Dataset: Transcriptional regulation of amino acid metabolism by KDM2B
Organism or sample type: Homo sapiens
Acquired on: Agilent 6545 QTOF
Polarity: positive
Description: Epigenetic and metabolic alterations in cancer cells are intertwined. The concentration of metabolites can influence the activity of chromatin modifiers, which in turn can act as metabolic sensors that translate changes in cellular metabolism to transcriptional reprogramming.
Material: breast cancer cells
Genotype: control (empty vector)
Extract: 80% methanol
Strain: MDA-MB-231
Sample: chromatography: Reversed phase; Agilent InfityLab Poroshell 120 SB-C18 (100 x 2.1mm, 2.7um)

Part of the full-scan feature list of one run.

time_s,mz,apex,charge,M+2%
1121,112.1121,2.0e5,-,-
1122,156.9522,4.5e5,-,-
1122,186.9813,3.7e5,-,-
1124,112.9997,2.2e5,-,-
1124,373.3762,1.7e5,-,-
1125,131.9611,3.3e5,-,-
1125,104.0754,3.3e5,-,-
1125,249.1953,1.9e5,-,-
1125,174.1274,6.3e5,-,-
1126,117.1022,3.1e5,-,-
1126,312.9140,1.8e5,-,-
1127,136.0213,2.6e5,-,-
1128,327.0073,3.6e5,-,-
1128,100.9317,2.1e5,-,-
1129,165.9874,1.4e6,-,-
1129,126.9813,5.5e5,-,-
1130,152.0083,4.8e5,-,-
1130,91.0564,4.6e5,-,-
1130,129.1384,2.8e5,-,-
1130,216.9553,1.7e5,-,-
1131,130.9625,6.3e5,-,-
1132,128.9794,3.3e5,-,-
1132,141.0497,3.2e5,-,-
1132,425.4170,1.9e5,-,-
1133,192.9789,1.3e6,-,-
1133,219.1850,2.4e5,-,-
1133,300.8849,2.3e5,-,-
1133,276.8923,1.7e5,-,-
1134,133.9593,2.6e5,-,-
1134,135.9815,2.6e5,-,-
1135,319.9140,2.1e5,-,-
1135,287.8880,1.7e5,-,-
1136,139.0540,3.7e5,-,-
1136,210.1958,2.3e5,-,-
1137,98.9844,1.5e6,-,-
1137,154.9553,1.4e6,-,-
1137,278.8875,1.2e6,-,-
1137,143.1539,9.2e5,-,-
1137,192.0079,7.7e5,-,-
1137,160.9896,4.4e5,-,-
1137,146.9735,2.8e5,-,-
1137,231.1848,2.7e5,-,-
1137,139.9628,1.8e5,-,-
1138,144.9820,2.5e5,-,-
1138,308.9188,2.3e5,-,-
1138,224.0338,1.8e5,-,-
1138,296.8978,1.9e5,-,-
1141,88.9688,2.1e5,-,-
1142,205.1692,2.1e5,-,-
1143,193.1693,3.5e5,-,-
1143,331.9880,2.5e5,3,-
1143,230.1646,1.9e5,-,-
1143,145.9895,3.9e5,-,-
1144,117.1385,9.4e5,-,-
1144,145.1694,6.7e5,-,-
1144,188.2114,3.2e5,-,-
1144,270.9209,1.9e5,-,-
1145,218.1645,4.3e5,-,-
1145,399.3796,1.8e5,-,-
1145,272.9164,7.9e5,-,-
1145,399.1291,3.1e5,2,-
1145,182.1646,1.7e5,-,-
1146,161.1645,1.7e5,-,-
1147,230.9342,1.8e5,-,-
1148,398.8773,2.9e5,-,-
1149,194.1171,4.4e5,-,-
1149,233.1835,3.0e5,-,-
1149,239.9918,2.1e5,-,-
1150,295.9272,5.6e5,-,-
1151,246.1959,3.0e5,-,-
1152,125.0388,4.3e5,-,-
1153,182.0229,7.8e5,-,-
1155,123.0550,5.1e5,-,-
1156,153.0333,2.7e5,-,-
1158,149.9971,3.1e5,-,-
1160,171.0331,1.1e6,-,-
1161,136.0614,2.5e5,-,-
1162,172.0320,1.0e6,-,-
1162,141.0019,1.9e5,-,-
1162,194.0070,5.2e5,-,-
1162,136.0213,2.5e5,-,-
1162,91.0392,1.8e5,-,-
1164,294.9191,7.8e5,-,-
1164,281.9106,1.9e5,-,-
1166,185.9735,3.3e5,-,-
1167,309.9061,4.0e5,-,-
1170,205.0025,3.8e5,-,-
1177,181.0284,3.6e5,-,-
1178,119.9866,2.3e5,-,-
1181,280.9031,1.9e5,-,-
1182,130.9874,2.3e5,-,-
1182,576.3854,2.2e5,-,-
1184,161.9808,5.0e5,-,-
1186,136.0213,2.6e5,-,-
1186,271.9082,2.3e5,-,-
1188,308.8983,2.8e5,-,-
1190,159.1124,1.0e6,-,-
1191,90.0916,2.6e5,-,-
1193,189.0042,1.7e5,-,-
1195,130.9626,2.5e5,-,-
1195,100.0759,4.0e5,-,-
1195,185.0121,2.2e5,-,-
1196,168.0074,2.3e5,-,-
1207,130.9873,1.9e5,-,-
1209,186.0114,2.0e5,-,-
1209,145.0492,2.0e5,-,-
1209,136.0212,2.9e5,-,-
1209,130.9626,2.2e5,-,-
1210,91.0392,1.7e5,-,-
1213,178.9630,7.5e5,-,-
1217,159.0127,1.3e6,-,-
1224,445.4608,1.7e5,1,-
1227,90.0553,2.1e5,-,-
1235,136.0213,2.6e5,-,-
1238,154.9814,1.8e5,-,-
1243,162.9683,2.1e5,-,-
1250,136.0213,2.3e5,-,-
1250,90.0553,2.1e5,-,-
1251,95.0857,1.9e5,-,-
1254,154.9553,1.9e5,-,-
1269,162.9914,2.2e5,-,-
1276,162.9683,1.9e5,-,-
1278,136.0212,2.7e5,-,-
1280,95.0857,1.9e5,-,-
1289,159.0127,9.6e5,-,-
1289,162.9915,2.0e5,-,-
1298,159.0127,1.0e6,-,-
1312,136.0213,2.5e5,-,-
1312,113.9637,2.3e5,-,-
1326,136.0614,2.4e5,-,-
1328,184.9851,2.9e5,-,-
1330,90.0553,2.2e5,-,-
1334,136.0213,2.1e5,-,-
1345,136.0213,2.3e5,-,-
1350,136.9529,4.6e5,-,-
1355,98.9844,2.1e5,-,-
1356,136.0614,2.2e5,-,-
1366,136.9529,4.8e5,-,-
1369,98.9844,2.3e5,-,-
1371,179.0631,5.2e5,-,-
1371,136.0213,2.5e5,-,-
1381,178.9631,5.5e5,-,-
1391,136.0615,2.3e5,-,-
1397,179.0630,5.0e5,-,-
1397,148.9758,2.3e5,-,-
1400,136.0213,2.2e5,-,-
1411,90.0553,2.0e5,-,-
1412,149.0957,1.9e5,-,-
1414,99.0442,1.9e5,-,-
1419,136.0213,2.2e5,-,-
1419,149.0118,2.3e5,-,-
1426,148.9758,2.3e5,-,-
1430,136.0614,2.2e5,-,-
1430,98.9844,2.2e5,-,-
1437,149.0957,2.0e5,-,-
1440,179.0631,5.2e5,-,-
1440,98.9844,1.8e5,-,-
1442,99.0442,1.8e5,-,-
1447,136.0213,2.6e5,-,-
1448,99.0442,1.9e5,-,-
1450,149.0119,2.2e5,-,-
1455,98.9844,2.0e5,-,-
1456,149.0120,2.2e5,-,-
1457,136.0616,2.1e5,-,-
1459,178.9631,5.4e5,-,-
1459,99.0442,1.8e5,-,-
1464,149.0957,1.8e5,-,-
1464,136.0213,2.2e5,-,-
1466,179.0631,5.3e5,-,-
1467,90.0553,1.9e5,-,-
1469,98.9844,2.2e5,-,-
1474,178.9631,5.0e5,-,-
1475,148.9758,2.4e5,-,-
1481,149.0957,1.8e5,-,-
1483,178.9630,5.0e5,-,-
1488,178.9630,5.0e5,-,-
1488,149.0120,2.3e5,-,-
1497,179.0631,4.7e5,-,-
1500,99.0442,1.9e5,-,-
1505,136.0615,2.2e5,-,-
1512,98.9844,1.9e5,-,-
1528,179.0630,6.6e5,-,-
1531,136.0213,2.8e5,-,-
1541,149.0957,1.9e5,-,-
1551,98.9844,1.9e5,-,-
1567,136.0614,2.0e5,-,-
1567,179.0630,5.0e5,-,-
1574,136.0213,2.1e5,-,-
1579,99.0442,2.1e5,-,-
1581,179.0630,5.0e5,-,-
1584,136.0615,2.1e5,-,-
1584,149.0957,1.7e5,-,-
1586,99.0442,2.0e5,-,-
1596,178.9630,4.9e5,-,-
1603,136.0615,2.3e5,-,-
1604,179.0630,4.6e5,-,-
1604,99.0442,1.8e5,-,-
1608,178.9632,4.7e5,-,-
1615,179.0631,4.6e5,-,-
1625,179.0631,5.5e5,-,-
1625,136.0213,2.5e5,-,-
1625,98.9844,1.7e5,-,-
1637,99.0442,1.9e5,-,-
1644,136.0213,2.0e5,-,-
1652,136.0213,2.3e5,-,-
1673,136.0616,2.0e5,-,-
1682,136.0614,1.9e5,-,-
1682,99.0442,1.8e5,-,-
1697,136.0613,1.9e5,-,-
1710,179.0631,5.4e5,-,-
1710,99.0442,1.9e5,-,-
1715,136.0213,2.5e5,-,-
